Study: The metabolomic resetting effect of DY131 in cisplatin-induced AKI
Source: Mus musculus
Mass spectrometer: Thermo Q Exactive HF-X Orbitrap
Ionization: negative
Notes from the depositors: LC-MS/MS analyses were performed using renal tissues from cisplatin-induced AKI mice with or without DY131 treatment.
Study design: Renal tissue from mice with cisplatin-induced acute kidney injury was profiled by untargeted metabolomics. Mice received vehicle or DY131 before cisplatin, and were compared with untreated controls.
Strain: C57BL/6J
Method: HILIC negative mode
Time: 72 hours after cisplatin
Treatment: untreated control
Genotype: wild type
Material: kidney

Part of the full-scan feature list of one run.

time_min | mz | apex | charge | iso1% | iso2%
4.52 | 264.073 | 2.3e4 | - | - | -
4.52 | 170.045 | 1.8e4 | - | - | -
4.52 | 225.168 | 1.3e4 | - | - | -
4.54 | 308.077 | 1.3e5 | - | - | -
4.54 | 619.288 | 1.1e5 | - | - | -
4.54 | 496.268 | 1.0e5 | - | - | -
4.54 | 140.034 | 4.4e4 | - | - | -
4.54 | 299.005 | 1.8e4 | - | - | -
4.54 | 139.014 | 1.7e4 | - | - | -
4.55 | 409.235 | 2.7e4 | - | - | -
4.57 | 597.304 | 5.9e4 | - | - | -
4.58 | 220.082 | 2.1e4 | - | - | -
4.58 | 159.065 | 1.7e4 | - | - | -
4.58 | 236.991 | 1.1e4 | - | - | -
4.60 | 256.058 | 1.3e5 | - | - | -
4.60 | 118.040 | 3.4e4 | - | - | -
4.62 | 571.287 | 1.6e5 | - | - | -
4.62 | 183.015 | 5.1e4 | - | - | -
4.62 | 258.056 | 4.3e4 | - | - | -
4.62 | 215.032 | 2.4e4 | - | - | -
4.62 | 242.051 | 2.3e4 | - | - | -
4.62 | 223.082 | 1.3e4 | - | - | -
4.63 | 222.098 | 3.8e4 | - | - | -
4.63 | 287.998 | 2.0e4 | - | - | -
4.65 | 150.015 | 4.0e4 | - | - | -
4.65 | 295.227 | 1.8e4 | - | - | -
4.66 | 85.003 | 1.2e5 | - | - | -
4.66 | 114.018 | 5.0e4 | - | - | -
4.66 | 219.977 | 1.6e4 | - | - | -
4.66 | 170.081 | 1.3e4 | - | - | -
4.68 | 197.042 | 3.7e4 | - | - | -
4.68 | 621.333 | 1.9e4 | - | - | -
4.68 | 643.318 | 1.8e4 | - | - | -
4.68 | 194.081 | 1.6e4 | - | - | -
4.68 | 219.007 | 1.4e4 | - | - | -
4.70 | 203.022 | 5.4e4 | - | - | -
4.70 | 169.097 | 2.1e4 | - | - | -
4.71 | 160.060 | 1.3e5 | - | - | -
4.71 | 253.092 | 4.8e4 | - | - | -
4.73 | 218.006 | 7.4e4 | - | - | -
4.73 | 322.060 | 5.7e4 | - | - | -
4.73 | 324.093 | 4.0e4 | - | - | -
4.73 | 193.071 | 2.9e4 | - | - | -
4.74 | 167.012 | 2.9e4 | - | - | -
4.74 | 337.115 | 2.7e4 | - | - | -
4.76 | 191.019 | 1.1e5 | - | - | -
4.76 | 78.958 | 7.4e4 | - | - | -
4.76 | 328.981 | 6.9e4 | - | - | -
4.76 | 156.065 | 4.4e4 | - | - | -
4.76 | 174.076 | 4.3e4 | - | - | -
4.76 | 185.056 | 3.4e4 | - | - | -
4.76 | 80.964 | 2.7e4 | - | - | -
4.76 | 180.015 | 2.2e4 | - | - | -
4.77 | 123.901 | 2.5e5 | - | - | -
4.77 | 125.899 | 9.9e4 | - | - | -
4.77 | 162.055 | 4.5e4 | - | - | -
4.77 | 127.896 | 3.6e4 | - | - | -
4.77 | 237.973 | 2.6e4 | - | - | -
4.79 | 158.081 | 1.2e5 | - | - | -
4.79 | 95.024 | 7.5e4 | - | - | -
4.79 | 257.114 | 6.8e4 | - | - | -
4.79 | 225.149 | 2.7e4 | - | - | -
4.80 | 188.092 | 1.0e5 | - | - | -
4.80 | 187.097 | 4.0e4 | - | - | -
4.80 | 260.077 | 3.0e4 | - | - | -
4.82 | 212.090 | 2.0e5 | - | - | -
4.82 | 288.076 | 1.5e5 | - | - | -
4.82 | 263.106 | 5.6e4 | - | - | -
4.82 | 268.122 | 5.0e4 | - | - | -
4.82 | 146.023 | 3.9e4 | - | - | -
4.83 | 166.050 | 7.7e4 | - | - | -
4.83 | 137.023 | 4.6e4 | - | - | -
4.83 | 253.217 | 3.1e4 | - | - | -
4.83 | 145.049 | 3.0e4 | - | - | -
4.85 | 252.145 | 1.1e5 | - | - | -
4.85 | 198.089 | 6.3e4 | - | - | -
4.85 | 148.039 | 6.0e4 | - | - | -
4.85 | 143.070 | 5.8e4 | - | - | -
4.85 | 221.066 | 4.5e4 | - | - | -
4.85 | 197.092 | 3.4e4 | - | - | -
4.85 | 250.144 | 3.2e4 | - | - | -
4.86 | 206.911 | 8.2e4 | - | - | -
4.86 | 160.923 | 8.1e4 | - | - | -
4.86 | 264.145 | 3.3e4 | - | - | -
4.86 | 314.172 | 2.9e4 | - | - | -
4.88 | 125.034 | 4.0e4 | - | - | -
4.89 | 126.030 | 7.0e4 | - | - | -
4.89 | 150.055 | 4.1e4 | - | - | -
4.89 | 86.023 | 3.8e4 | - | - | -
4.89 | 172.060 | 3.0e4 | - | - | -
4.89 | 240.160 | 3.0e4 | - | - | -
4.89 | 193.034 | 2.3e4 | - | - | -
4.91 | 131.993 | 2.0e5 | - | - | -
4.91 | 120.011 | 1.8e5 | - | - | -
4.91 | 190.995 | 7.3e4 | - | - | -
4.91 | 96.008 | 6.4e4 | - | - | -
4.91 | 172.957 | 4.6e4 | - | - | -
4.91 | 200.092 | 3.1e4 | - | - | -
4.91 | 105.978 | 2.9e4 | - | - | -
4.91 | 78.958 | 2.1e4 | - | - | -
4.92 | 145.006 | 4.0e4 | - | - | -
4.92 | 241.216 | 2.6e4 | - | - | -
4.94 | 127.896 | 3.7e4 | - | - | -
4.94 | 367.104 | 2.7e4 | - | - | -
4.94 | 401.069 | 1.9e4 | - | - | -
4.97 | 123.901 | 2.1e5 | - | - | -
4.97 | 160.060 | 1.1e5 | - | - | -
4.97 | 114.018 | 6.3e4 | - | - | -
4.97 | 109.051 | 6.1e4 | - | - | -
4.97 | 139.025 | 4.3e4 | - | - | -
4.97 | 225.149 | 2.5e4 | - | - | -
4.99 | 311.077 | 8.5e4 | - | - | -
4.99 | 74.024 | 3.3e4 | - | - | -
4.99 | 226.996 | 2.0e4 | - | - | -
5.00 | 219.977 | 3.2e4 | - | - | -
5.00 | 226.082 | 3.1e4 | - | - | -
5.00 | 118.040 | 3.1e4 | - | - | -
5.00 | 191.978 | 1.9e4 | - | - | -
5.00 | 169.086 | 1.8e4 | - | - | -
5.00 | 108.044 | 1.4e4 | - | - | -
5.00 | 325.184 | 1.2e4 | - | - | -
5.00 | 289.079 | 1.2e4 | - | - | -
5.02 | 137.034 | 3.8e4 | - | - | -
5.02 | 134.864 | 2.3e4 | - | - | -
5.02 | 160.910 | 2.0e4 | - | - | -
5.03 | 181.047 | 1.9e5 | - | - | -
5.03 | 125.899 | 9.3e4 | - | - | -
5.03 | 215.032 | 6.8e4 | - | - | -
5.03 | 94.979 | 5.6e4 | - | - | -
5.03 | 229.118 | 4.3e4 | - | - | -
5.03 | 244.043 | 4.0e4 | - | - | -
5.03 | 174.076 | 3.4e4 | - | - | -
5.03 | 341.083 | 2.8e4 | - | - | -
5.03 | 234.975 | 2.6e4 | - | - | -
5.05 | 272.062 | 1.9e5 | - | - | -
5.05 | 142.050 | 8.6e4 | - | - | -
5.05 | 259.129 | 7.4e4 | - | - | -
5.05 | 374.991 | 3.9e4 | - | - | -
5.05 | 359.014 | 2.1e4 | - | - | -
5.05 | 192.958 | 2.0e4 | - | - | -
5.06 | 245.042 | 9.4e4 | - | - | -
5.06 | 280.236 | 2.8e4 | - | - | -
5.06 | 241.216 | 1.8e4 | - | - | -
5.06 | 169.061 | 1.8e4 | - | - | -
5.08 | 174.991 | 1.1e5 | - | - | -
5.08 | 215.103 | 8.3e4 | - | - | -
5.08 | 137.023 | 5.0e4 | - | - | -
5.08 | 197.042 | 4.2e4 | - | - | -
5.09 | 254.014 | 3.2e4 | - | - | -
5.09 | 227.201 | 1.8e4 | - | - | -
5.11 | 299.072 | 9.6e4 | - | - | -
5.11 | 267.073 | 6.2e4 | - | - | -
5.11 | 243.098 | 2.2e4 | - | - | -
5.13 | 112.998 | 7.4e4 | - | - | -
5.13 | 109.039 | 4.8e4 | - | - | -
5.13 | 139.025 | 4.6e4 | - | - | -
5.13 | 154.036 | 4.2e4 | - | - | -
5.13 | 247.040 | 4.0e4 | - | - | -
5.13 | 100.003 | 3.3e4 | - | - | -
5.13 | 297.243 | 3.1e4 | - | - | -
5.13 | 165.054 | 2.3e4 | - | - | -
5.13 | 192.066 | 2.2e4 | - | - | -
5.14 | 146.965 | 2.1e5 | - | - | -
5.14 | 190.036 | 4.0e4 | - | - | -
5.14 | 209.066 | 2.5e4 | - | - | -
5.16 | 102.018 | 1.8e5 | - | - | -
5.16 | 150.038 | 1.3e5 | - | - | -
5.16 | 306.033 | 9.6e4 | - | - | -
5.16 | 230.046 | 4.0e4 | - | - | -
5.16 | 132.867 | 3.7e4 | - | - | -
5.16 | 315.080 | 1.5e4 | - | - | -
5.17 | 244.066 | 1.3e5 | - | - | -
5.17 | 127.014 | 6.2e4 | - | - | -
5.17 | 343.099 | 2.4e4 | - | - | -
5.17 | 464.021 | 1.3e4 | - | - | -
5.19 | 369.121 | 1.0e5 | - | - | -
5.19 | 295.227 | 1.9e4 | - | - | -
5.20 | 129.055 | 9.2e4 | - | - | -
5.20 | 416.192 | 6.9e4 | - | - | -
5.20 | 137.034 | 5.5e4 | - | - | -
5.22 | 328.106 | 2.2e5 | - | - | -
5.22 | 88.003 | 2.0e5 | - | - | -
5.22 | 122.975 | 1.3e5 | - | - | -
5.22 | 197.092 | 8.6e4 | - | - | -
5.22 | 167.012 | 6.0e4 | - | - | -
5.22 | 245.992 | 5.0e4 | - | - | -
5.22 | 327.181 | 4.6e4 | - | - | -
5.22 | 324.093 | 3.6e4 | - | - | -
5.22 | 193.035 | 3.0e4 | - | - | -
5.23 | 365.085 | 2.4e5 | - | - | -
5.23 | 160.060 | 1.9e5 | - | - | -
5.23 | 366.108 | 1.5e5 | - | - | -
5.23 | 158.045 | 1.3e5 | - | - | -
5.23 | 268.067 | 7.8e4 | - | - | -
5.23 | 371.058 | 6.1e4 | - | - | -
5.23 | 269.087 | 4.3e4 | - | - | -
5.28 | 283.264 | 1.3e5 | - | - | -
5.29 | 81.952 | 2.2e5 | - | - | -
5.29 | 999.110 | 2.0e5 | - | - | -
5.31 | 281.996 | 2.1e5 | - | - | -
